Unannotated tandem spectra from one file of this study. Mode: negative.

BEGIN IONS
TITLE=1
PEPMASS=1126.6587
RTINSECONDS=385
636.4358 559
489.2187 999
END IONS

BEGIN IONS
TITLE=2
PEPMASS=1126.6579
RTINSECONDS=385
636.4346 563
489.2183 999
377.0924 189
341.2208 130
END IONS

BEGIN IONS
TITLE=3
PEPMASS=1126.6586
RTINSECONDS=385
489.2186 999
349.0987 297
END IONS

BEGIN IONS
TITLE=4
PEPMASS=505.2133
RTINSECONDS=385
491.2247 68
490.2215 350
489.2184 999
END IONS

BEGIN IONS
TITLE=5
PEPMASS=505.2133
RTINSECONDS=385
505.2119 999
280.2366 157
END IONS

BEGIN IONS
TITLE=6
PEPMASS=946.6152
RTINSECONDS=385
946.6152 999
END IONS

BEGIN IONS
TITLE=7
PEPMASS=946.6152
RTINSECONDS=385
946.6188 58
309.1745 999
96.9601 63
END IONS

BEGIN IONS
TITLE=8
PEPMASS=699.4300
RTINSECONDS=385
699.4300 198
683.4427 95
682.4397 230
675.4114 93
674.4094 260
673.4141 284
672.4115 720
637.4374 90
636.4343 222
491.2247 67
490.2213 357
489.2184 999
END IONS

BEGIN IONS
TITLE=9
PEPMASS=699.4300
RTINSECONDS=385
699.4304 245
61.9880 999
END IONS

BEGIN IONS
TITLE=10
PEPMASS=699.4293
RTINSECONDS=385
699.4286 309
61.9881 999
END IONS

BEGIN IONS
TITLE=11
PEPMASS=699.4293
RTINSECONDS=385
699.4288 296
61.9880 999
END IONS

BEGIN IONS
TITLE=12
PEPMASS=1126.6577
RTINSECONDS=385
636.4345 556
489.2183 999
377.0927 181
341.2190 120
END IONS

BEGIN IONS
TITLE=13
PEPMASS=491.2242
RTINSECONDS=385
491.2249 999
379.0984 78
378.0958 46
END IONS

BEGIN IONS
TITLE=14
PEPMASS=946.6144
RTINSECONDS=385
946.6177 83
309.1741 999
96.9600 58
END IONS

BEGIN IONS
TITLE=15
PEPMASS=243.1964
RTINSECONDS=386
243.1964 999
END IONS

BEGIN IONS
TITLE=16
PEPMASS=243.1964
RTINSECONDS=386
243.1967 999
197.1913 332
END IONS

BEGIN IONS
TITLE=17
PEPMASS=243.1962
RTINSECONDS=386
243.1965 999
197.1911 321
END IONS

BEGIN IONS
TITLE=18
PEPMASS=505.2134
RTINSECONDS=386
505.2799 60
505.2126 999
END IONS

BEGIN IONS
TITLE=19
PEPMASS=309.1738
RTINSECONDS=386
309.1741 999
96.9600 160
END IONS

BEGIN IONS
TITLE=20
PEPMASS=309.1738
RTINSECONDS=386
309.1741 999
96.9602 89
END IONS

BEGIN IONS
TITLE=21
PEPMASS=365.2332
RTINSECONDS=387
365.2336 114
72.9929 999
END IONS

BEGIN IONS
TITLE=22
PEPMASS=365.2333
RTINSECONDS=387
365.2339 119
72.9929 999
END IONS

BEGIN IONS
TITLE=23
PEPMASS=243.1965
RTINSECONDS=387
243.1968 999
197.1913 313
END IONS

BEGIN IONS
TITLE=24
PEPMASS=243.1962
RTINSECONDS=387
243.1965 999
197.1911 331
END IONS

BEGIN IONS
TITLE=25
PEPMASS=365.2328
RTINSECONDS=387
365.2333 506
72.9929 999
END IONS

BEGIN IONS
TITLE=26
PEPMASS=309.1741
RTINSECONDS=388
309.1740 999
END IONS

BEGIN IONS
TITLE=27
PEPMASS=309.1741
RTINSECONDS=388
309.1742 999
96.9601 165
END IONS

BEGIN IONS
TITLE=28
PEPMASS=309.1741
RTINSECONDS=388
309.1744 999
96.9601 84
END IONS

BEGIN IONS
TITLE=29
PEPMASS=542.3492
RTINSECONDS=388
542.3491 107
540.3309 132
496.2679 84
491.2247 66
490.2216 356
489.2183 999
433.2357 43
365.2329 68
352.2243 59
351.2209 310
311.1688 138
310.1774 90
309.1740 542
297.2433 216
257.2122 45
243.1964 152
174.9560 45
112.9855 169
END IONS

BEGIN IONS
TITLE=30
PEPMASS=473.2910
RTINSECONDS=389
473.2910 112
461.2915 51
459.3121 120
459.2756 54
434.2396 250
433.2361 999
397.2266 72
365.2333 111
353.2004 175
351.2212 66
325.1844 176
297.2435 185
293.1794 139
257.2123 58
243.1966 132
116.9285 116
115.9207 74
112.9856 201
END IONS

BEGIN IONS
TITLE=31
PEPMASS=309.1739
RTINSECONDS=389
309.1742 999
96.9601 149
END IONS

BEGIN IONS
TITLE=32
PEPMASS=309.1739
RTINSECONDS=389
309.1741 999
96.9602 85
END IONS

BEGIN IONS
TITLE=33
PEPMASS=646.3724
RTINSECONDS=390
646.3725 999
END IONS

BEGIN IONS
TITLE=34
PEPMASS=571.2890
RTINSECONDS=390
571.2888 999
END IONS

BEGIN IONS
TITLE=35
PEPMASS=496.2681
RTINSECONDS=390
496.2679 999
END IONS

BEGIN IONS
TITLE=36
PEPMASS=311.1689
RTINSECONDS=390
311.1689 999
183.0122 60
END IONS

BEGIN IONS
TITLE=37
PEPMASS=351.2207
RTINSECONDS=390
351.2213 999
94.9808 147
END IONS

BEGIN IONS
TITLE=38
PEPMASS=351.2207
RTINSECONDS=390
351.2207 999
94.9808 78
END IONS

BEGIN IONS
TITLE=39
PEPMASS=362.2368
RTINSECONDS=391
362.2375 999
80.9650 415
END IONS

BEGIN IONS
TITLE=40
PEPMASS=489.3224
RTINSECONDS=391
489.3224 999
END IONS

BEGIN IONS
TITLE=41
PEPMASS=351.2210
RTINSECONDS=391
351.2211 999
END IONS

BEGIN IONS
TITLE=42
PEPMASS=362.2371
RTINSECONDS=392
362.2377 999
80.9651 415
END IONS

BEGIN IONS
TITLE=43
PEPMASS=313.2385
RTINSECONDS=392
313.2382 999
295.2281 800
END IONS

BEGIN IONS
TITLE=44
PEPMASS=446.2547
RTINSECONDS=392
446.2548 999
END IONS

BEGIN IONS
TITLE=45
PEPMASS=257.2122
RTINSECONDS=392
257.2124 999
59.0135 755
END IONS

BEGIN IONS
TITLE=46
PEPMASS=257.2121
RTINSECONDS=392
257.2123 999
59.0135 641
END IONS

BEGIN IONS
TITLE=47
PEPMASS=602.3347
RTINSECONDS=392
602.3348 999
293.2121 913
END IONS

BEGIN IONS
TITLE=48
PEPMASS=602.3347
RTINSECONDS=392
602.3348 999
343.2138 113
END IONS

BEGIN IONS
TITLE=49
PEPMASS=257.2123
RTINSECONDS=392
257.2124 955
59.0135 999
END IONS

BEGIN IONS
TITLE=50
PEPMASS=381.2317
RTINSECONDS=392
381.2313 999
94.9808 133
END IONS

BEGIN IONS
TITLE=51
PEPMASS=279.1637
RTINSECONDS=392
279.1638 999
END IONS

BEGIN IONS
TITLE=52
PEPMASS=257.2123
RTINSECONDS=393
257.2126 836
59.0135 999
END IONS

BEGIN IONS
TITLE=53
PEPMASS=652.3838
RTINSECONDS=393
652.3765 999
616.4086 404
78.9589 317
END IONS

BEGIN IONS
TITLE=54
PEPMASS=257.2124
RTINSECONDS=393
257.2125 999
59.0135 828
END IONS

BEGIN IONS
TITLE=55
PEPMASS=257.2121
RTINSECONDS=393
257.2121 999
59.0135 721
END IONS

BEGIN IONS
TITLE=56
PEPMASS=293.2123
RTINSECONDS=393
293.2123 999
END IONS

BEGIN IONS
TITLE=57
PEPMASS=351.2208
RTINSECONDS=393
351.2207 999
94.9809 73
END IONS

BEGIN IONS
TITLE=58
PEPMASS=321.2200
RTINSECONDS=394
321.2201 999
END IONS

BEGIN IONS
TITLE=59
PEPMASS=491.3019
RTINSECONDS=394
491.3019 999
379.1000 476
378.0966 270
END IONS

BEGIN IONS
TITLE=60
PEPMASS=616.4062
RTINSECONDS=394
616.4062 999
END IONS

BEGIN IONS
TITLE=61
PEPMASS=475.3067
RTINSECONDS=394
475.3067 999
END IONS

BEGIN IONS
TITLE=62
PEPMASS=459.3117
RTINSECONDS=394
459.3101 999
97.0296 862
END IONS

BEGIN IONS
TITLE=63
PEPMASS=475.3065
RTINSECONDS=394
475.3100 999
END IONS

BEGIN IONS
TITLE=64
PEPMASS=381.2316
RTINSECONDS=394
381.2315 125
362.2370 172
352.2243 195
351.2209 999
327.2540 67
325.1843 94
311.1686 134
309.1740 68
300.2624 78
299.2590 416
295.2277 202
269.2121 66
257.2121 110
174.9559 122
134.8946 72
116.9285 207
115.9206 109
112.9856 543
END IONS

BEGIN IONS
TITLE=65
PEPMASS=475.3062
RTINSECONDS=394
475.3067 999
279.2328 549
END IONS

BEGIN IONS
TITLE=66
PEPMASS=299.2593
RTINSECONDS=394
299.2594 999
299.2242 75
END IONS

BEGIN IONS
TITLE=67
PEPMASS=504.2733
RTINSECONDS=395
504.2719 392
279.2330 999
END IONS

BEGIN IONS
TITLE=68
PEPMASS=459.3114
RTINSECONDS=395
459.3182 999
237.1134 181
97.0295 190
END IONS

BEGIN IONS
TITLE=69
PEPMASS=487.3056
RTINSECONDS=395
487.3058 999
END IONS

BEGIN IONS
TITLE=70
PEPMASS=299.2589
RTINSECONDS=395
299.2589 999
END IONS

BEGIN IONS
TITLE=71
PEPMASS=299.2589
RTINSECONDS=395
299.2590 999
299.2255 50
END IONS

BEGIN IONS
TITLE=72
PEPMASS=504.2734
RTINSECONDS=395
504.2721 353
279.2332 999
END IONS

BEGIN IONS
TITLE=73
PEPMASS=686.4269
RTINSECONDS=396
686.4268 999
END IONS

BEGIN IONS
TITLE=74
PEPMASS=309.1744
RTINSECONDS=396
309.1744 999
END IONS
